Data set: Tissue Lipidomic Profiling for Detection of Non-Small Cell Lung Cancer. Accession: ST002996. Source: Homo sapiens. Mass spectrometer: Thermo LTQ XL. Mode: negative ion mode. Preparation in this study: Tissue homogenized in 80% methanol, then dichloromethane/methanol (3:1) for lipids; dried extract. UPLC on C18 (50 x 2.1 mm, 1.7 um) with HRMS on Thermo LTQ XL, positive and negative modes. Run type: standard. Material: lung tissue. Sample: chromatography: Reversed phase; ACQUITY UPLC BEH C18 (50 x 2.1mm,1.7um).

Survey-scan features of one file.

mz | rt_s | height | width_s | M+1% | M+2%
158.0715 | 87 | 2.0e4 | 18 | - | -
230.9861 | 87 | 1.9e4 | 5 | - | -
224.9991 | 89 | 2.2e4 | 18 | - | -
200.9542 | 89 | 2.1e4 | 8 | - | -
492.1092 | 91 | 3.4e4 | 8 | - | -
362.9415 | 91 | 3.2e4 | 20 | - | -
261.9870 | 91 | 2.1e4 | 18 | - | -
471.1305 | 91 | 2.0e4 | 20 | - | -
417.2444 | 92 | 5.5e4 | 6 | - | -
667.5341 | 92 | 5.1e4 | 5 | - | -
495.2219 | 92 | 4.7e4 | 8 | - | -
396.8917 | 92 | 4.7e4 | 9 | - | -
112.9884 | 92 | 4.6e4 | 32 | - | -
648.9154 | 92 | 4.4e4 | 12 | - | -
490.1122 | 92 | 3.6e4 | 6 | - | -
340.2038 | 92 | 3.1e4 | 31 | - | -
279.0099 | 92 | 2.8e4 | 34 | - | -
534.9231 | 92 | 2.8e4 | 12 | - | -
581.2142 | 92 | 2.7e4 | 8 | - | -
146.9376 | 92 | 2.7e4 | 52 | - | -
113.0171 | 92 | 2.7e4 | 73 | - | -
177.0187 | 92 | 2.6e4 | 5 | - | -
190.9279 | 92 | 2.5e4 | 24 | - | -
219.0089 | 92 | 2.4e4 | 24 | - | -
350.9527 | 92 | 2.3e4 | 24 | - | -
210.0782 | 92 | 2.2e4 | 18 | - | -
212.0463 | 92 | 2.2e4 | 14 | - | -
340.1302 | 92 | 2.0e4 | 16 | - | -
123.0552 | 92 | 2.0e4 | 16 | - | -
206.0715 | 92 | 1.7e4 | 29 | - | -
398.8867 | 92 | 1.6e4 | 5 | - | -
724.9113 | 93 | 3.5e4 | 18 | - | -
366.9405 | 93 | 3.3e4 | 22 | - | -
454.1354 | 93 | 3.1e4 | 6 | - | -
427.2880 | 93 | 2.8e4 | 7 | - | -
440.8895 | 93 | 2.4e4 | 15 | - | -
307.1456 | 93 | 2.3e4 | 32 | - | -
247.8100 | 93 | 2.3e4 | 32 | - | -
201.0774 | 93 | 2.1e4 | 18 | - | -
313.2390 | 93 | 2.1e4 | 7 | - | -
206.0466 | 93 | 2.0e4 | 13 | - | -
175.0142 | 93 | 1.5e4 | 12 | - | -
513.2266 | 94 | 4.7e4 | 7 | - | -
225.9085 | 94 | 3.0e4 | 30 | - | -
518.3387 | 94 | 2.8e4 | 6 | - | -
558.9247 | 94 | 2.2e4 | 12 | - | -
238.0732 | 94 | 1.6e4 | 12 | - | -
168.0560 | 96 | 2.9e4 | 33 | - | -
216.0069 | 96 | 2.9e4 | 8 | - | -
255.2332 | 96 | 2.2e4 | 15 | - | -
216.9971 | 96 | 1.8e4 | 14 | - | -
225.0614 | 97 | 2.8e4 | 42 | - | -
221.0823 | 97 | 2.6e4 | 22 | - | -
209.0828 | 97 | 2.3e4 | 21 | - | -
117.0197 | 97 | 2.2e4 | 14 | - | -
198.0781 | 97 | 2.0e4 | 15 | - | -
120.0443 | 97 | 1.9e4 | 13 | - | -
167.9850 | 97 | 1.5e4 | 8 | - | -
324.8691 | 98 | 3.8e4 | 40 | - | -
189.0412 | 98 | 3.0e4 | 61 | - | -
405.9065 | 98 | 2.1e4 | 11 | - | -
387.0106 | 98 | 1.9e4 | 22 | - | -
198.0306 | 98 | 1.8e4 | 11 | - | -
221.9319 | 98 | 1.4e4 | 6 | - | -
179.9805 | 99 | 3.6e4 | 180 | - | -
361.0569 | 99 | 2.4e4 | 35 | - | -
224.9990 | 99 | 2.1e4 | 24 | - | -
223.0455 | 99 | 2.0e4 | 28 | - | -
129.0124 | 99 | 1.8e4 | 13 | - | -
446.9066 | 100 | 3.2e4 | 67 | - | -
166.0139 | 100 | 2.6e4 | 30 | - | -
139.0503 | 100 | 2.3e4 | 29 | - | -
202.0618 | 100 | 2.3e4 | 45 | - | -
213.0415 | 100 | 2.0e4 | 17 | - | -
162.0481 | 100 | 1.7e4 | 6 | - | -
232.9145 | 100 | 1.7e4 | 8 | - | -
286.9701 | 100 | 1.7e4 | 11 | - | -
257.9545 | 102 | 2.4e4 | 19 | - | -
521.0942 | 102 | 2.2e4 | 18 | - | -
548.1505 | 102 | 2.1e4 | 19 | - | -
253.0203 | 103 | 1.9e4 | 7 | - | -
221.0299 | 103 | 1.7e4 | 24 | - | -
248.9553 | 103 | 1.5e4 | 9 | - | -
175.9588 | 104 | 2.9e4 | 178 | - | -
194.0355 | 104 | 2.3e4 | 13 | - | -
227.0573 | 104 | 2.0e4 | 15 | - | -
234.1580 | 105 | 2.7e4 | 9 | - | -
253.0446 | 105 | 2.3e4 | 46 | - | -
198.9661 | 105 | 2.2e4 | 12 | - | -
298.9437 | 105 | 2.1e4 | 20 | - | -
239.0576 | 105 | 1.8e4 | 7 | - | -
295.0131 | 106 | 3.2e4 | 15 | - | -
331.0665 | 106 | 2.8e4 | 22 | - | -
204.0299 | 106 | 2.8e4 | 96 | - | -
198.0780 | 106 | 2.2e4 | 9 | - | -
355.0294 | 106 | 2.1e4 | 6 | - | -
166.0502 | 106 | 2.1e4 | 38 | - | -
148.0143 | 106 | 2.1e4 | 13 | - | -
196.0511 | 107 | 3.0e4 | 41 | - | -
103.0388 | 107 | 2.7e4 | 17 | - | -
167.9028 | 107 | 2.3e4 | 31 | - | -
228.0805 | 107 | 2.3e4 | 9 | - | -
205.0252 | 107 | 2.2e4 | 12 | - | -
169.0863 | 107 | 2.0e4 | 33 | - | -
164.8946 | 107 | 1.7e4 | 14 | - | -
150.0551 | 107 | 1.7e4 | 11 | - | -
212.0574 | 109 | 3.0e4 | 65 | - | -
150.9819 | 109 | 2.9e4 | 168 | - | -
392.9306 | 109 | 2.8e4 | 38 | - | -
182.9207 | 109 | 2.8e4 | 92 | - | -
111.0188 | 109 | 2.7e4 | 64 | - | -
135.0441 | 109 | 2.4e4 | 18 | - | -
471.9840 | 109 | 2.4e4 | 21 | - | -
117.0197 | 109 | 2.0e4 | 12 | - | -
219.0516 | 109 | 2.0e4 | 13 | - | -
458.1105 | 109 | 1.9e4 | 7 | - | -
306.9195 | 109 | 1.8e4 | 15 | - | -
212.0464 | 109 | 1.7e4 | 18 | - | -
299.2596 | 110 | 4.7e4 | 9 | - | -
143.0352 | 110 | 3.9e4 | 12 | - | -
160.8919 | 110 | 2.7e4 | 40 | - | -
182.9541 | 110 | 2.6e4 | 22 | - | -
214.0619 | 110 | 2.1e4 | 15 | - | -
239.9493 | 110 | 2.1e4 | 13 | - | -
291.0341 | 110 | 2.1e4 | 13 | - | -
159.8931 | 110 | 2.1e4 | 22 | - | -
294.0350 | 110 | 1.7e4 | 8 | - | -
162.0481 | 110 | 1.7e4 | 7 | - | -
118.0286 | 111 | 3.2e4 | 70 | - | -
210.0419 | 111 | 2.7e4 | 7 | - | -
109.9984 | 111 | 2.4e4 | 26 | - | -
298.0039 | 111 | 2.2e4 | 15 | - | -
222.0781 | 111 | 2.1e4 | 7 | - | -
294.9537 | 111 | 1.7e4 | 8 | - | -
225.0415 | 111 | 1.7e4 | 12 | - | -
245.9836 | 111 | 1.7e4 | 11 | - | -
357.0989 | 111 | 1.6e4 | 21 | - | -
273.0609 | 112 | 2.6e4 | 15 | - | -
215.0571 | 112 | 2.1e4 | 19 | - | -
208.9766 | 112 | 2.1e4 | 18 | - | -
216.9971 | 112 | 1.9e4 | 6 | - | -
143.0704 | 112 | 1.9e4 | 12 | - | -
112.9883 | 113 | 4.7e4 | 30 | - | -
307.1457 | 113 | 2.3e4 | 31 | - | -
127.0380 | 113 | 1.8e4 | 19 | - | -
178.0615 | 113 | 1.7e4 | 13 | - | -
150.0664 | 113 | 1.6e4 | 11 | - | -
278.0398 | 115 | 4.5e4 | 66 | - | -
815.1919 | 115 | 3.7e4 | 6 | - | -
153.0184 | 115 | 3.1e4 | 48 | - | -
699.1250 | 115 | 3.1e4 | 6 | - | -
308.0405 | 115 | 2.6e4 | 25 | - | -
295.0477 | 115 | 2.4e4 | 12 | - | -
225.0779 | 115 | 2.3e4 | 47 | - | -
169.0148 | 115 | 2.3e4 | 26 | - | -
183.0042 | 115 | 2.3e4 | 39 | - | -
178.9484 | 115 | 1.4e4 | 6 | - | -
124.0029 | 116 | 2.6e4 | 77 | - | -
301.0851 | 116 | 1.9e4 | 9 | - | -
187.0507 | 116 | 1.8e4 | 9 | - | -
159.0192 | 117 | 3.2e4 | 145 | - | -
238.8583 | 117 | 2.9e4 | 21 | - | -
201.1129 | 117 | 2.4e4 | 41 | - | -
288.9367 | 117 | 1.6e4 | 12 | - | -
143.0351 | 118 | 4.2e4 | 18 | - | -
234.1581 | 118 | 2.0e4 | 14 | - | -
223.0455 | 118 | 1.7e4 | 13 | - | -
331.0666 | 118 | 1.7e4 | 7 | - | -
197.0825 | 118 | 1.6e4 | 22 | - | -
313.2753 | 119 | 4.6e4 | 9 | - | -
180.0298 | 119 | 2.7e4 | 67 | - | -
219.0089 | 119 | 2.4e4 | 93 | - | -
471.1305 | 119 | 2.2e4 | 9 | - | -
377.9113 | 119 | 2.0e4 | 25 | - | -
262.9785 | 119 | 1.7e4 | 18 | - | -
115.0290 | 119 | 1.7e4 | 7 | - | -
180.0560 | 119 | 1.4e4 | 6 | - | -
181.0623 | 120 | 3.4e4 | 25 | - | -
164.0638 | 120 | 2.9e4 | 73 | - | -
255.2332 | 120 | 2.6e4 | 11 | - | -
207.9162 | 120 | 2.6e4 | 9 | - | -
217.8356 | 120 | 2.3e4 | 39 | - | -
156.8941 | 120 | 2.3e4 | 15 | - | -
467.1905 | 120 | 2.3e4 | 6 | - | -
201.0774 | 120 | 2.2e4 | 18 | - | -
325.9560 | 120 | 1.9e4 | 11 | - | -
130.0499 | 122 | 2.4e4 | 12 | - | -
350.9530 | 122 | 1.9e4 | 6 | - | -
179.0351 | 122 | 1.9e4 | 21 | - | -
548.1505 | 122 | 1.8e4 | 6 | - | -
254.0140 | 123 | 1.8e4 | 22 | - | -
112.9809 | 124 | 5.8e4 | 43 | - | -
221.0466 | 124 | 2.7e4 | 47 | - | -
112.9514 | 124 | 2.7e4 | 66 | - | -
222.0781 | 124 | 2.4e4 | 45 | - | -
205.0251 | 124 | 2.1e4 | 8 | - | -
405.9064 | 124 | 1.9e4 | 13 | - | -
143.0353 | 125 | 4.6e4 | 14 | - | -
363.0103 | 125 | 3.3e4 | 99 | - | -
189.8575 | 125 | 2.7e4 | 67 | - | -
